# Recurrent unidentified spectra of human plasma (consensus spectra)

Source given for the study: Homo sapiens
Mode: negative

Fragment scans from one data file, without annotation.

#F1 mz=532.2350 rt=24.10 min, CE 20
112.9857 (1) | 184.9841 (1) | 200.9549 (6) | 268.9829 (1) | 277.1229 (1) | 307.2645 (1) | 366.9401 (5) | 397.2056 (2) | 465.1921 (2) | 465.3041 (1) | 532.2345 (100)

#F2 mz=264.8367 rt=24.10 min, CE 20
263.8429 (3) | 264.8365 (100) | 265.1466 (9) | 265.1804 (1) | 265.2168 (1) | 265.2533 (1)

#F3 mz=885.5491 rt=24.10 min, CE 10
102.9558 (4) | 112.9849 (7) | 126.9043 (1) | 885.5477 (100)

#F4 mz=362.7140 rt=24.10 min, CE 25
114.9485 (1) | 126.9043 (10) | 158.9384 (2) | 168.9887 (1) | 202.9285 (2) | 255.2326 (1) | 288.8749 (1) | 295.2274 (1) | 301.2532 (1) | 318.1789 (1) | 319.2282 (1) | 319.2639 (4) | 345.2429 (2) | 362.7139 (100)

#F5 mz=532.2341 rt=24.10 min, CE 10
112.9847 (1) | 184.9830 (1) | 200.9537 (2) | 366.9391 (6) | 465.1911 (1) | 532.2334 (100)

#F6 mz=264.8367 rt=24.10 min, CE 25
78.9592 (21) | 96.9602 (1) | 247.1339 (1) | 264.8364 (100)

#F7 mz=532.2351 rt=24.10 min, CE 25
89.0248 (1) | 184.9842 (1) | 200.9549 (9) | 307.2643 (3) | 366.9399 (3) | 397.2060 (2) | 465.1918 (1) | 465.3055 (1) | 487.3788 (1) | 532.2345 (100)

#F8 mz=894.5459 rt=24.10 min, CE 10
112.9853 (100) | 113.9883 (1) | 137.0239 (2) | 387.2144 (1)

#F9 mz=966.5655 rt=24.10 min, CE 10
112.9845 (100) | 180.9719 (36)

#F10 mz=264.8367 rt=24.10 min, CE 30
96.9599 (2) | 264.8366 (100)

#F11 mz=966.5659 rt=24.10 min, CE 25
112.9846 (100) | 113.9878 (1) | 180.9720 (5) | 279.2320 (1)

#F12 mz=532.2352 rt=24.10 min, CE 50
74.0255 (5) | 75.0096 (1) | 78.9599 (2) | 79.9582 (3) | 85.0302 (1) | 96.9608 (100) | 118.9427 (7) | 146.0827 (5) | 200.9548 (1) | 217.0544 (3) | 307.2645 (2) | 311.1325 (11) | 312.1368 (2) | 337.1480 (2) | 351.1635 (1) | 365.1794 (2) | 379.1948 (5) | 380.2021 (4) | 393.2104 (5) | 397.2053 (5) | 407.2256 (1) | 412.2860 (1) | 434.2364 (2) | 435.2201 (6) | 436.2236 (1) | 437.2365 (21) | 438.2396 (4) | 448.2523 (2) | 464.2463 (2) | 488.2450 (4) | 514.2239 (1) | 532.2345 (35)

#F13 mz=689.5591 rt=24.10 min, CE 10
689.5584 (100)

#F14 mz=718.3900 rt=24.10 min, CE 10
112.9848 (2) | 650.4026 (14) | 651.4038 (2) | 658.3652 (20) | 659.3130 (4) | 659.3720 (4) | 672.3852 (1) | 718.3877 (100)

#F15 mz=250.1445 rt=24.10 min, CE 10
250.1444 (100)

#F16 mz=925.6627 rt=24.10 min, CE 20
112.9870 (100) | 113.9901 (1) | 401.2019 (1) | 797.6539 (1)

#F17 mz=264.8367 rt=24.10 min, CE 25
96.9596 (1) | 264.8365 (100)

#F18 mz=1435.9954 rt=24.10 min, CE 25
111.0814 (22) | 122.9847 (1) | 168.0428 (2) | 187.0974 (100) | 188.1008 (5) | 224.0685 (1) | 255.2328 (51) | 256.2359 (5) | 279.2327 (8) | 283.2641 (2) | 462.2975 (1) | 480.3084 (7) | 591.3306 (7) | 650.4025 (14) | 651.4057 (3)

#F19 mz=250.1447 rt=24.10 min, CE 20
250.1446 (100)

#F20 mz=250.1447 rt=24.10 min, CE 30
235.1214 (1) | 250.1445 (100)

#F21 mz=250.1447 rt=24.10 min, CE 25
250.1446 (100)

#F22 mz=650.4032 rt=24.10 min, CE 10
112.9851 (1) | 187.0972 (5) | 255.2326 (2) | 354.9603 (1) | 355.9638 (1) | 591.3293 (3) | 650.4026 (100)

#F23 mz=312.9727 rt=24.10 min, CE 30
62.9885 (1) | 68.9955 (1) | 91.0219 (4) | 118.9924 (100) | 119.9955 (1) | 251.2378 (60) | 268.9828 (24) | 269.2483 (4) | 295.2276 (59)

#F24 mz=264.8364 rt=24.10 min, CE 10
263.8427 (3) | 264.8363 (100) | 265.1456 (12) | 265.1801 (2) | 265.2167 (1) | 265.2532 (1)

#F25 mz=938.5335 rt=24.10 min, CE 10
112.9852 (100) | 180.9724 (39)

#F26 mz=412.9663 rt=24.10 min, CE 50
57.0345 (2) | 59.0138 (1) | 62.9887 (2) | 68.9957 (3) | 74.0249 (11) | 78.9591 (4) | 79.9572 (2) | 83.9306 (1) | 96.9602 (15) | 99.9253 (1) | 118.8951 (8) | 118.9240 (4) | 118.9926 (84) | 119.9956 (1) | 125.0607 (5) | 168.9893 (100) | 169.9921 (2) | 179.0709 (2) | 195.0661 (19) | 205.1593 (1) | 218.9861 (10) | 223.0608 (6) | 249.1127 (3) | 259.0968 (1) | 263.1280 (3) | 333.3154 (2) | 369.3364 (2) | 377.3045 (2)

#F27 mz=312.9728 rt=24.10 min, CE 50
62.9885 (1) | 68.9957 (6) | 118.9924 (100) | 119.9954 (1) | 183.0116 (2) | 251.2376 (10) | 295.2272 (3)

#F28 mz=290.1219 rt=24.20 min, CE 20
126.9046 (1) | 247.2065 (1) | 290.1218 (100)

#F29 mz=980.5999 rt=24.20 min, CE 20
78.9588 (2) | 152.9955 (35) | 171.0059 (2) | 457.2356 (100) | 458.2390 (12)

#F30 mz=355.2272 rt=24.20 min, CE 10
298.1568 (1) | 340.2040 (1) | 355.2270 (100)

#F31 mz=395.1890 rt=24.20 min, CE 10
395.1884 (100) | 395.2795 (4) | 395.3153 (1)

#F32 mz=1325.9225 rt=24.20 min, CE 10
508.3403 (17) | 509.3436 (2) | 568.3612 (100) | 569.3646 (16) | 742.5384 (2) | 802.5591 (19) | 803.5623 (6)

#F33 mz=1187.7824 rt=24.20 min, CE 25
125.0981 (20) | 168.0439 (2) | 187.0983 (2) | 201.1141 (100) | 202.1174 (6) | 224.0701 (1) | 255.2338 (51) | 256.2371 (4) | 283.2650 (5) | 367.1586 (2) | 462.2994 (2) | 480.3097 (7) | 508.3413 (3) | 605.3463 (6) | 664.4193 (18) | 665.4223 (4)

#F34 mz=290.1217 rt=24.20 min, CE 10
289.1223 (1) | 289.1451 (1) | 289.1804 (2) | 289.2157 (3) | 289.2532 (3) | 289.9624 (1) | 290.1216 (100) | 290.2566 (1)

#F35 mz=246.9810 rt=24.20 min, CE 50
68.9956 (7) | 79.9572 (7) | 96.9600 (12) | 118.9924 (80) | 119.9955 (1) | 130.9923 (100) | 131.9955 (2) | 180.9890 (4) | 184.0014 (1)

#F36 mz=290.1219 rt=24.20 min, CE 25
126.9049 (1) | 247.0669 (1) | 247.2063 (1) | 274.9391 (1) | 290.1218 (100)

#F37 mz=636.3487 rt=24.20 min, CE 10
112.9853 (100) | 113.9887 (1) | 636.3476 (5)

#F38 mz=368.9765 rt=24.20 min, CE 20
118.9925 (6) | 168.9893 (99) | 169.9927 (2) | 196.9841 (2) | 202.9515 (1) | 218.9861 (27) | 368.9764 (100)

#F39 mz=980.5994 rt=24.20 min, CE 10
409.2353 (2) | 457.2351 (100) | 458.2385 (11) | 980.5981 (3)

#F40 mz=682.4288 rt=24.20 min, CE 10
303.2319 (2) | 622.4075 (62) | 623.4107 (14) | 682.4287 (100)
